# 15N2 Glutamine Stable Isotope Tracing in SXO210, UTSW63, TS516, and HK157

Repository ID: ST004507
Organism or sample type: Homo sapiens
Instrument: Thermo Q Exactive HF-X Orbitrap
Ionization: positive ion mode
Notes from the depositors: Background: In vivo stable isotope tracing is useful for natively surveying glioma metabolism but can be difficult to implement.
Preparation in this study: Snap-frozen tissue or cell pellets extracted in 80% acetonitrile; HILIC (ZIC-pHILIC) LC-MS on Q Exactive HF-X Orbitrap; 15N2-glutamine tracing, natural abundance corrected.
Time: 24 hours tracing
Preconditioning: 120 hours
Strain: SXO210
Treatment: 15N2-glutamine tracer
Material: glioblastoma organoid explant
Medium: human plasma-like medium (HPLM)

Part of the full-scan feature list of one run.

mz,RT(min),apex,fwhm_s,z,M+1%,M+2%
340.026,8.37,3.4e5,10,-,-,-
72.081,8.37,2.4e5,24,-,-,-
125.000,8.37,2.2e5,9,-,-,-
198.084,8.37,1.8e5,11,-,-,-
81.045,8.37,1.6e5,38,-,-,-
465.142,8.37,1.1e5,15,-,-,-
373.097,8.37,9.4e4,30,-,-,-
666.129,8.37,9.2e4,10,-,-,-
252.107,8.37,7.6e4,15,-,-,-
263.049,8.37,7.2e4,8,-,-,-
590.425,8.37,6.5e4,7,-,-,-
157.097,8.37,5.0e4,7,-,-,-
394.062,8.37,4.7e4,6,-,-,-
228.089,8.37,4.3e4,8,-,-,-
214.058,8.39,1.5e5,9,-,-,-
98.984,8.39,1.2e5,10,-,-,-
208.990,8.39,6.7e4,14,-,-,-
208.117,8.39,6.1e4,6,-,-,-
73.084,8.39,4.3e4,16,-,-,-
184.078,8.41,5.8e5,9,-,-,-
113.071,8.41,3.3e5,13,-,-,-
222.028,8.41,2.5e5,10,-,-,-
199.180,8.41,2.3e5,10,-,-,-
96.044,8.41,1.3e5,9,-,-,-
448.116,8.41,7.6e4,34,-,-,-
103.956,8.41,6.3e4,16,-,-,-
136.086,8.41,4.6e4,8,-,-,-
347.334,8.41,4.5e4,5,-,-,-
338.883,8.41,4.1e4,10,-,-,-
184.068,8.43,4.6e5,7,1,9,-
352.053,8.43,2.6e5,11,-,-,-
184.080,8.43,1.9e5,7,-,-,-
184.085,8.43,1.2e5,15,-,-,-
372.103,8.43,8.8e4,9,-,-,-
206.991,8.43,8.8e4,21,-,-,-
122.071,8.43,7.5e4,27,-,-,-
110.060,8.43,6.2e4,26,-,-,-
76.022,8.43,4.0e4,13,-,-,-
146.980,8.45,7.0e5,58,-,-,-
390.009,8.45,1.8e5,11,-,-,-
